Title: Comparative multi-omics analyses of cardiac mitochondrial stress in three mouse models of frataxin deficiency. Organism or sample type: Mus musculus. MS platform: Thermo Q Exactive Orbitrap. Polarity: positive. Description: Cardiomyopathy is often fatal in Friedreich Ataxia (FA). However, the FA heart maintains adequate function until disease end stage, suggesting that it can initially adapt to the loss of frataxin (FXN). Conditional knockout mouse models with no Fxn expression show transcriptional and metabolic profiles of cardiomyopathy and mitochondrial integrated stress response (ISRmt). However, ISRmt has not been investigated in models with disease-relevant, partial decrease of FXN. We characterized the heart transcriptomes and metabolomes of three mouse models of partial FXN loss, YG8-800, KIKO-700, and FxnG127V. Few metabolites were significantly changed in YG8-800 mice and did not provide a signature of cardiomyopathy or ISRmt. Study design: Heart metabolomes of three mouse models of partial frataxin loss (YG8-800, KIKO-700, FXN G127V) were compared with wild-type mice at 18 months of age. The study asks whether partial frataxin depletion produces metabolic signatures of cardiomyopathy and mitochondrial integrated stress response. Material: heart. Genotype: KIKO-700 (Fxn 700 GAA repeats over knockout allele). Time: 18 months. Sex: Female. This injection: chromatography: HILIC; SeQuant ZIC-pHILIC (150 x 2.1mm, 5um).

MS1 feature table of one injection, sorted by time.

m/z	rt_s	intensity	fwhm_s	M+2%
200.059	654	5.0e4	6	-
122.071	654	4.7e4	11	-
210.097	654	4.4e4	11	-
180.077	654	4.0e4	12	-
210.076	654	3.9e4	12	-
180.102	654	3.4e4	23	-
113.035	654	3.2e4	13	-
210.088	655	3.0e5	11	-
148.061	655	2.6e5	11	-
155.043	655	1.5e5	12	-
879.173	655	9.9e4	6	-
323.145	655	9.6e4	10	-
181.108	655	9.1e4	12	-
683.091	655	9.0e4	6	-
199.057	655	7.5e4	13	-
175.119	655	6.3e4	11	-
524.058	655	5.2e4	10	-
209.104	655	5.1e4	9	-
338.156	656	3.4e5	13	-
238.045	656	2.7e5	9	-
342.073	656	1.7e5	7	-
365.106	656	1.2e5	10	-
234.077	656	9.1e4	15	-
200.023	656	8.9e4	29	-
246.156	656	8.7e4	12	-
228.111	656	8.5e4	11	-
249.096	656	8.3e4	10	-
401.215	656	6.9e4	11	-
207.078	656	5.6e4	17	-
77.036	656	5.4e4	9	-
124.052	656	3.7e4	9	-
150.076	657	1.6e5	11	-
359.193	657	1.5e5	13	-
88.039	657	8.7e4	13	-
302.135	657	7.4e4	9	-
323.182	657	6.9e4	12	-
301.187	657	6.0e4	11	-
309.166	657	5.6e4	15	-
244.166	657	4.6e4	15	-
100.039	657	4.5e4	7	-
114.073	657	4.4e4	7	-
123.092	657	4.1e4	11	-
142.061	657	3.8e4	16	-
272.172	659	2.3e5	10	-
250.093	659	1.5e5	15	-
333.169	659	1.5e5	16	-
164.082	659	1.0e5	20	-
198.053	659	9.3e4	11	-
122.086	659	7.0e4	13	-
473.120	659	6.2e4	10	-
373.172	659	4.4e4	12	-
327.008	659	3.7e4	13	-
435.161	659	3.4e4	13	-
198.085	660	2.7e5	9	-
537.223	660	2.5e5	12	-
637.136	660	1.3e5	7	-
213.051	660	1.2e5	12	-
298.097	660	1.2e5	11	-
392.034	660	7.7e4	6	-
359.156	660	7.2e4	15	-
172.116	660	7.0e4	23	-
122.077	660	6.7e4	13	-
758.221	660	6.5e4	32	-
187.108	660	5.7e4	26	-
188.092	660	4.8e4	10	-
182.093	660	3.5e4	25	-
164.092	661	1.7e5	13	-
563.127	661	1.7e5	7	-
262.142	661	9.6e4	9	-
315.239	661	8.2e4	12	-
112.076	661	7.0e4	13	-
269.617	661	5.8e4	9	-
159.083	661	5.7e4	10	-
215.139	661	4.4e4	9	-
181.097	661	4.2e4	12	-
210.113	661	3.5e4	16	-
154.086	661	3.4e4	29	-
172.133	661	3.1e4	11	-
115.087	662	2.2e5	24	-
141.066	662	1.2e5	50	-
351.198	662	1.1e5	10	-
541.148	662	1.1e5	13	-
160.073	662	9.1e4	13	-
70.065	662	8.7e4	7	-
362.102	662	6.8e4	7	-
165.114	662	6.4e4	19	-
469.071	662	6.1e4	17	-
733.081	662	5.5e4	17	-
820.148	662	5.0e4	6	-
142.050	662	5.0e4	24	-
133.105	662	4.0e4	14	-
75.055	662	3.5e4	7	-
333.570	663	1.1e5	7	-
114.071	663	9.2e4	15	-
168.077	663	7.3e4	27	-
387.190	663	5.0e4	11	-
74.124	663	4.3e4	5	-
759.223	663	4.1e4	16	-
114.055	665	1.8e5	22	-
133.097	665	1.1e5	14	-
130.098	665	1.0e5	10	-
74.012	665	8.0e4	14	-
111.092	665	4.3e4	29	-
275.124	665	3.9e4	12	-
386.027	665	3.4e4	10	-
176.097	666	2.5e5	13	-
717.116	666	2.3e5	19	-
74.013	666	2.1e5	16	-
176.114	666	1.0e5	6	-
252.108	666	8.7e4	18	-
251.185	666	7.2e4	411	-
97.026	666	6.0e4	16	-
262.103	667	1.5e5	13	-
523.166	667	1.5e5	14	-
160.062	667	8.1e4	13	-
158.093	667	6.5e4	13	-
430.061	667	5.9e4	14	-
204.087	667	5.3e4	13	-
177.101	668	3.7e5	16	-
97.028	668	2.5e5	16	-
77.236	668	2.2e5	12	-
176.111	668	2.2e5	14	-
87.016	668	2.1e5	16	-
176.110	668	1.7e5	14	-
427.045	668	9.6e4	19	-
304.176	668	7.8e4	51	-
184.058	668	7.7e4	10	-
77.234	668	7.5e4	12	-
411.066	668	6.9e4	8	-
176.116	668	5.3e4	6	-
74.125	668	4.6e4	8	-
399.347	668	4.4e4	13	-
155.045	668	3.4e4	8	-
137.059	669	1.2e5	22	-
220.082	669	7.2e4	17	-
164.074	669	6.9e4	19	-
238.092	669	4.7e4	18	-
108.081	669	4.7e4	17	-
77.347	669	4.6e4	6	-
98.984	671	1.2e5	14	-
119.035	671	6.9e4	12	-
143.118	671	6.2e4	12	-
373.322	671	5.6e4	23	-
178.072	671	4.8e4	6	-
239.128	671	4.5e4	7	-
591.103	671	4.3e4	7	-
137.065	672	3.1e5	80	-
185.071	672	2.9e5	13	-
176.092	672	1.3e5	25	-
140.011	672	8.6e4	17	-
878.199	672	8.2e4	11	-
359.169	672	6.2e4	7	-
199.039	672	5.0e4	45	-
649.107	672	4.2e4	13	-
125.000	673	2.4e5	12	-
219.098	673	9.6e4	11	-
457.169	673	6.5e4	18	-
177.088	673	4.7e4	12	-
482.198	673	4.6e4	10	-
186.113	673	4.5e4	21	-
138.091	673	4.4e4	34	-
84.057	673	4.0e4	34	-
166.026	674	1.8e5	12	-
270.064	674	9.7e4	12	-
395.161	674	7.2e4	13	-
657.155	674	7.1e4	13	-
112.039	674	6.9e4	15	-
174.076	674	4.4e4	7	-
176.071	674	4.2e4	22	-
206.055	675	2.4e5	15	-
360.150	675	1.4e5	24	-
483.187	675	8.4e4	7	-
173.092	675	4.9e4	10	-
428.179	677	2.2e5	9	-
308.062	677	9.3e4	12	-
380.132	677	7.2e4	9	-
218.114	677	7.1e4	11	-
973.216	677	5.4e4	9	-
305.171	677	5.2e4	12	-
246.110	677	3.4e4	10	-
124.051	677	3.3e4	28	-
77.021	678	1.4e5	16	-
165.114	678	6.2e4	17	-
553.119	678	5.9e4	13	-
76.020	678	5.5e4	19	-
184.046	678	4.3e4	13	-
166.055	678	3.8e4	22	-
962.239	679	1.0e5	10	-
199.181	679	9.9e4	129	-
358.073	679	7.8e4	10	-
387.064	679	6.5e4	7	-
142.123	679	6.4e4	389	-
351.188	679	5.9e4	19	-
323.102	679	4.9e4	11	-
156.042	679	4.3e4	11	-
264.047	679	3.6e4	16	-
145.134	679	3.5e4	10	-
124.024	679	3.4e4	18	-
207.124	679	2.8e4	18	-
148.079	680	2.9e5	13	-
